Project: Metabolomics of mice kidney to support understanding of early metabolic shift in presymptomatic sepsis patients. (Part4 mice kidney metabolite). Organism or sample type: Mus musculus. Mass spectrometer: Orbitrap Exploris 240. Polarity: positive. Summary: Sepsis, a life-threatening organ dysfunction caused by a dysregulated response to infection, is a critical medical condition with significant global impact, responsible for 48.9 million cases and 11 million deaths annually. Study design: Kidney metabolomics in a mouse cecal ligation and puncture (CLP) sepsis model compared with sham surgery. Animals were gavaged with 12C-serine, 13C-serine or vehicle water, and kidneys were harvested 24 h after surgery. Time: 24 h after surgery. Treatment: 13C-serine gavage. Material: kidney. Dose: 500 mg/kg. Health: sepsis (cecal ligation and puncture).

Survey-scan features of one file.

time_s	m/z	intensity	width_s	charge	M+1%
533	317.115	1.7e5	3	-	-
533	278.889	1.5e5	13	-	-
533	297.242	1.4e5	14	-	-
534	332.293	3.3e5	8	-	-
534	251.047	1.9e5	23	-	-
534	460.780	1.5e5	14	-	-
534	309.119	2.5e5	3	-	-
534	445.275	1.7e5	3	-	-
534	209.154	1.4e5	19	-	-
535	381.299	3.6e5	16	1	26
535	251.128	1.9e5	3	-	-
535	288.225	1.8e5	19	-	-
535	374.327	1.6e5	3	-	-
536	383.204	8.6e5	3	1	24
536	129.055	7.6e5	4	-	-
536	281.173	4.4e5	4	-	-
536	203.128	4.0e5	7	-	-
536	378.249	2.8e5	3	-	-
536	143.070	2.7e5	3	-	-
536	101.060	1.9e5	22	-	-
536	111.044	1.9e5	4	-	-
536	331.002	1.7e5	20	-	-
536	222.183	1.3e6	3	1	14
536	167.055	8.3e5	4	-	-
536	371.101	8.3e5	4	1	28
536	298.082	6.3e5	4	-	-
536	299.062	5.4e5	3	-	-
536	299.079	4.3e5	4	-	-
536	411.094	3.9e5	3	-	-
536	149.045	3.6e5	3	-	-
536	181.071	2.6e5	3	-	-
536	163.061	2.2e5	3	-	-
536	226.141	1.7e5	10	-	-
536	281.051	1.7e5	3	-	-
536	225.061	1.5e5	3	-	-
537	330.210	1.8e5	8	-	-
538	683.294	1.5e5	12	-	-
538	317.115	5.6e5	3	-	-
538	181.050	4.2e5	3	-	-
538	133.086	1.5e5	24	-	-
539	233.211	4.7e5	4	-	-
539	359.291	3.2e5	4	-	-
539	553.408	2.3e5	23	-	-
539	207.174	1.9e5	10	-	-
539	173.078	1.8e5	19	-	-
539	116.107	1.7e5	22	-	-
540	360.324	4.7e5	13	-	-
540	332.331	2.9e5	3	-	-
540	217.143	2.9e5	10	-	-
540	450.825	1.8e5	18	-	-
540	447.347	1.6e5	18	-	-
540	227.164	1.5e5	11	-	-
540	698.264	2.4e5	12	-	-
540	309.204	1.6e5	13	-	-
540	659.984	1.4e5	17	-	-
541	399.235	7.4e5	4	1	19
541	277.237	3.1e5	4	-	-
541	194.116	2.2e5	12	-	-
541	222.112	1.6e5	21	-	-
542	359.243	3.5e5	3	-	-
542	269.211	1.4e5	22	-	-
542	271.227	1.3e6	5	1	18
542	285.242	7.7e5	5	1	16
542	293.209	2.6e5	4	-	-
542	399.179	2.2e5	3	-	-
543	275.258	6.9e5	4	-	-
543	292.285	6.5e5	4	-	-
543	355.215	3.1e5	4	-	-
543	283.175	1.4e5	16	-	-
543	253.216	1.4e5	18	-	-
544	275.222	7.2e5	4	-	-
544	183.174	2.5e5	5	-	-
544	163.112	2.3e5	8	-	-
544	87.084	2.0e5	20	-	-
544	141.102	1.7e5	23	-	-
544	135.080	1.5e5	3	-	-
544	313.177	1.4e5	3	-	-
544	392.281	5.3e5	5	-	-
544	415.248	2.8e5	6	-	-
545	719.492	7.6e5	4	1	33
545	406.297	2.8e5	4	-	-
545	375.255	2.7e5	4	-	-
545	71.085	1.8e5	15	-	-
546	397.237	6.5e5	6	1	23
546	357.245	4.9e5	5	-	-
546	411.253	2.1e5	5	-	-
546	396.241	2.0e5	4	-	-
546	131.070	1.7e5	5	-	-
546	388.254	1.6e5	18	-	-
546	123.092	1.5e5	19	-	-
546	659.482	2.3e5	16	-	-
546	251.000	1.6e5	20	-	-
546	344.228	1.5e5	20	-	-
547	321.167	6.5e5	3	-	-
547	256.263	2.2e5	24	-	-
547	712.079	1.9e5	4	-	-
547	87.044	1.8e5	22	-	-
547	174.128	1.5e5	21	-	-
548	200.201	1.3e6	5	1	11
548	297.082	6.9e5	3	-	-
548	299.062	2.5e5	3	-	-
548	747.456	2.2e5	5	-	-
548	116.071	1.5e5	5	-	-
549	363.320	6.4e5	4	-	-
549	421.323	5.6e5	4	-	-
549	746.984	3.5e5	6	-	-
549	245.100	2.1e5	24	-	-
550	423.242	6.1e5	3	-	-
550	167.091	1.8e5	23	-	-
550	751.508	1.5e5	3	-	-
550	421.223	1.1e6	3	-	-
550	416.268	1.0e6	3	-	-
550	319.284	8.6e5	3	-	-
550	750.612	3.9e5	9	-	-
550	749.190	3.6e5	9	-	-
550	710.586	3.5e5	7	-	-
550	712.135	3.3e5	5	-	-
550	467.205	2.9e5	3	-	-
550	791.197	2.8e5	5	-	-
551	459.179	8.4e5	4	-	-
551	247.227	8.3e5	7	-	-
551	678.175	2.7e5	5	-	-
551	194.115	1.8e5	7	-	-
551	788.869	1.7e5	5	-	-
552	698.265	2.6e5	8	-	-
552	712.182	2.3e5	4	-	-
552	683.294	2.2e5	7	-	-
552	708.637	2.0e5	5	-	-
552	709.485	8.8e5	11	-	-
552	747.879	7.0e5	7	-	-
552	308.280	5.0e5	7	-	-
552	835.509	4.6e5	17	-	-
552	326.378	4.3e5	3	-	-
552	749.243	3.5e5	7	-	-
552	255.232	3.2e5	16	-	-
552	712.232	2.8e5	6	-	-
552	528.411	2.0e5	7	-	-
553	291.253	1.2e6	8	-	-
553	335.279	4.9e5	9	-	-
553	710.286	3.8e5	5	-	-
553	790.979	3.5e5	12	-	-
553	440.358	2.8e5	7	-	-
553	87.084	2.3e5	10	-	-
553	886.852	2.1e5	7	-	-
553	387.274	2.1e5	3	-	-
554	273.185	1.3e6	5	1	19
554	835.685	5.3e5	9	-	-
554	945.641	5.2e5	9	-	-
554	352.306	5.0e5	8	-	-
554	835.392	4.3e5	9	-	-
554	837.565	4.1e5	7	-	-
554	396.332	3.4e5	7	-	-
554	788.260	1.1e6	5	1	67
554	886.479	8.4e5	9	-	-
554	746.880	6.1e5	7	-	-
554	789.090	6.1e5	4	-	-
554	835.744	6.1e5	8	-	-
554	788.373	5.6e5	11	1	69
554	749.401	5.6e5	9	-	-
554	945.175	4.9e5	5	3	200
554	710.635	4.4e5	8	-	-
554	675.463	3.9e5	10	-	-
554	788.981	3.2e5	9	-	-
554	891.099	2.3e5	11	-	-
555	709.085	9.1e5	8	-	-
555	791.144	6.7e5	7	-	-
555	749.295	6.0e5	5	-	-
555	792.309	5.9e5	6	-	-
555	886.666	5.4e5	12	1	59
555	945.444	5.0e5	13	1	66
555	748.615	4.8e5	9	-	-
555	887.603	3.9e5	9	-	-
555	836.802	3.2e5	8	-	-
555	886.731	3.2e5	13	-	-
555	946.841	2.8e5	10	-	-
555	783.868	2.5e5	11	-	-
556	487.232	1.2e6	4	-	-
556	465.249	1.2e6	3	-	-
556	834.510	1.2e6	7	-	-
556	394.280	1.0e6	5	-	-
556	886.291	1.0e6	9	-	-
556	835.568	9.4e5	7	-	-
556	834.098	9.3e5	12	-	-
556	709.135	9.2e5	12	2	56
556	788.315	8.8e5	11	-	-
556	746.352	7.9e5	12	-	-
556	747.720	7.2e5	8	-	-
556	789.147	6.5e5	11	-	-
556	708.985	5.6e5	7	-	-
556	746.247	5.4e5	5	-	-
556	709.034	5.4e5	3	-	-
556	203.086	4.8e5	9	-	-
556	711.832	4.6e5	7	-	-
556	323.200	4.4e5	4	-	-
556	710.734	4.3e5	5	-	-
556	712.031	4.0e5	12	-	-
556	503.205	3.9e5	3	-	-
556	887.853	3.8e5	4	-	-
556	710.484	3.8e5	9	-	-
556	749.090	3.1e5	6	-	-
556	81.070	2.0e5	12	-	-
556	787.760	1.4e6	8	3	152
556	834.451	1.4e6	5	1	37
556	834.158	1.3e6	12	1	19
556	292.248	1.3e6	3	-	-
556	788.205	1.1e6	9	1	77
556	675.558	1.1e6	5	-	-
556	709.536	1.0e6	4	1	43
556	886.417	1.0e6	11	1	34
556	746.827	9.5e5	15	-	-
556	789.426	9.3e5	3	-	-
556	789.316	8.5e5	6	1	42
556	363.311	8.3e5	4	-	-
556	834.039	7.2e5	8	-	-
556	834.569	7.0e5	6	-	-
556	675.605	7.0e5	11	-	-
556	790.148	5.6e5	2	-	-
556	787.091	5.6e5	5	-	-
556	946.577	5.2e5	7	-	-
556	109.101	4.6e5	5	-	-
556	318.245	4.6e5	3	-	-
556	385.293	4.4e5	3	-	-
556	95.085	4.4e5	5	-	-
556	791.256	4.0e5	6	-	-
556	834.688	3.9e5	10	-	-
556	745.615	3.9e5	8	-	-
556	415.210	3.6e5	6	-	-
556	201.185	3.3e5	3	-	-
556	750.769	3.3e5	4	-	-
556	306.264	3.2e5	3	-	-
556	889.784	3.0e5	5	-	-
557	746.774	1.2e6	12	1	75
557	709.436	1.2e6	10	-	-
557	945.375	9.4e5	10	-	-
557	886.542	7.8e5	7	1	49
557	746.932	7.7e5	3	1	54
557	835.627	7.3e5	7	1	35
557	747.614	7.3e5	5	-	-
557	837.506	7.1e5	3	-	-
557	945.242	7.0e5	9	3	123
557	749.453	6.5e5	9	-	-
557	837.331	6.4e5	6	-	-
557	746.299	6.3e5	9	-	-
557	834.627	6.3e5	10	-	-
557	945.309	6.0e5	11	-	-
557	886.166	5.8e5	12	-	-
557	675.700	5.7e5	11	-	-
557	946.773	5.3e5	5	-	-
557	310.238	4.5e5	3	-	-
557	749.507	3.9e5	9	-	-
557	833.216	3.9e5	5	-	-
557	787.647	3.8e5	9	-	-
557	835.805	3.8e5	7	-	-
557	838.681	3.8e5	5	-	-
557	678.125	3.7e5	5	-	-
557	889.848	3.4e5	5	-	-
557	749.137	2.6e5	8	-	-
557	746.721	1.4e6	12	-	-
557	675.509	1.0e6	3	-	-
557	191.179	9.6e5	4	-	-
557	710.434	9.1e5	6	-	-
557	268.227	9.1e5	4	-	-
557	886.229	7.2e5	10	-	-
557	675.653	7.1e5	14	-	-
557	747.511	5.8e5	9	-	-
557	787.704	5.1e5	11	-	-
557	790.866	5.1e5	6	-	-
557	711.981	4.5e5	12	-	-
557	711.881	4.4e5	8	-	-
557	748.823	3.5e5	11	-	-
557	233.190	3.3e5	3	-	-
557	791.090	3.2e5	15	-	-
558	745.720	6.1e5	10	-	-
558	886.103	4.8e5	14	2	114
558	791.034	4.4e5	8	-	-
558	790.922	4.4e5	12	-	-
558	789.483	3.5e5	8	-	-
558	675.748	3.0e5	6	-	-
559	709.586	5.5e5	12	-	-
559	792.200	4.3e5	7	-	-
559	637.469	2.7e5	17	-	-
559	787.262	1.9e5	5	-	-
559	887.480	1.8e5	5	-	-
559	886.354	8.8e5	12	-	-
559	373.306	5.1e5	4	-	-
559	747.984	2.7e5	5	-	-
560	429.319	5.8e5	4	-	-
560	531.258	5.7e5	3	-	-
560	749.347	4.8e5	18	-	-
561	747.825	6.3e5	10	-	-
561	387.274	5.6e5	8	-	-
561	748.770	1.6e5	6	-	-
562	675.367	1.5e5	4	-	-
563	355.285	1.4e5	3	-	-
565	267.268	3.3e5	12	-	-
565	344.226	3.1e5	10	-	-
565	473.345	2.7e5	3	-	-
565	282.279	1.9e5	13	-	-
565	405.285	6.7e5	5	-	-
565	407.294	2.6e5	10	-	-
565	349.181	1.6e5	7	-	-
566	271.190	4.5e5	4	-	-
566	719.445	2.4e5	10	2	101
566	288.217	2.3e5	3	-	-
566	623.453	2.1e5	10	-	-
566	741.459	2.0e5	3	2	65
566	391.361	1.9e5	7	-	-
566	293.173	1.8e5	3	-	-
567	739.606	1.0e6	8	1	45
567	402.339	3.8e5	10	-	-
567	413.251	1.9e5	3	-	-
567	364.227	1.9e5	7	-	-
568	675.419	7.5e5	5	2	56
568	697.433	4.6e5	5	2	83
568	393.309	3.3e5	4	-	-
569	592.373	1.4e6	4	1	29
569	390.358	7.0e5	10	-	-
569	653.406	9.0e5	7	2	81
569	834.509	2.2e5	3	-	-
569	115.038	1.7e5	18	-	-
571	609.380	1.4e6	7	2	76
571	631.393	1.1e6	6	2	71
571	615.456	2.5e5	18	2	86
571	601.440	2.0e5	8	2	63
571	894.548	2.0e5	10	-	-
572	636.399	1.3e6	4	1	34
572	258.243	9.2e5	6	1	16
572	616.462	2.7e5	6	-	-
573	572.437	3.1e5	3	-	-
573	269.209	2.8e5	5	-	-
573	425.215	1.1e6	4	1	23
573	107.070	1.0e6	5	-	-
573	329.160	8.4e5	4	1	19
573	280.225	2.8e5	5	-	-
573	264.253	2.4e5	3	-	-
573	361.222	2.2e5	5	-	-
574	680.426	8.5e5	5	1	38
574	528.411	4.0e5	3	-	-
574	484.385	3.9e5	3	-	-
574	456.291	1.9e5	9	-	-
575	600.468	6.9e5	5	1	30
575	440.358	4.7e5	3	-	-
575	408.254	1.8e5	8	-	-
575	291.253	1.2e6	4	1	19
575	396.332	5.2e5	4	-	-
575	308.280	5.0e5	4	-	-
575	335.279	4.5e5	4	-	-
575	352.306	4.1e5	4	-	-
575	433.776	2.2e5	9	2	54
576	284.331	7.0e5	5	1	17
576	724.452	4.5e5	4	1	35
576	936.568	4.5e5	9	1	61
576	644.494	2.1e5	4	-	-
577	285.206	1.4e6	5	1	17
577	455.288	9.9e5	10	2	51
577	892.542	7.2e5	9	1	54
577	330.337	5.7e5	4	1	25
577	250.178	2.6e5	6	-	-
577	341.173	2.6e5	4	-	-
578	433.274	3.8e5	9	-	-
578	768.480	1.8e5	3	-	-
578	298.274	1.4e5	5	-	-
578	848.516	1.1e6	9	1	49
578	320.243	1.8e5	5	-	-
578	452.280	1.8e5	10	-	-
578	241.216	1.8e5	10	-	-
579	395.277	2.3e5	4	-	-
580	804.490	1.3e6	9	1	52
580	422.311	1.1e6	5	1	28
580	405.285	8.3e5	5	1	21
580	375.290	4.2e5	5	2	33
580	387.274	2.0e5	5	-	-
580	298.347	1.5e5	5	-	-
580	397.304	3.1e5	4	-	-
581	716.437	1.3e6	9	1	49
581	185.117	1.1e6	4	-	-
581	231.159	8.3e5	4	-	-
581	318.264	5.9e5	7	-	-
581	325.178	2.9e5	7	-	-
581	227.164	2.3e5	7	-	-
581	199.133	2.2e5	5	-	-
581	139.112	2.2e5	5	-	-
581	121.101	1.4e5	15	-	-
582	441.330	1.5e5	3	-	-
582	672.411	1.0e6	9	1	43
584	628.385	7.5e5	9	1	42
584	372.347	3.2e5	5	-	-
584	593.443	2.6e5	16	2	66
585	584.359	5.8e5	9	1	48
585	444.362	4.4e5	5	1	33
585	540.332	3.8e5	10	1	37
585	394.330	2.8e5	3	-	-
585	496.306	2.5e5	9	-	-
585	177.112	1.9e5	4	-	-
586	449.318	1.6e5	3	-	-
586	557.414	1.4e5	11	2	62
587	343.296	2.0e5	10	-	-
588	406.121	2.5e5	4	-	-
588	267.194	2.2e5	5	-	-
590	227.201	3.0e5	5	-	-
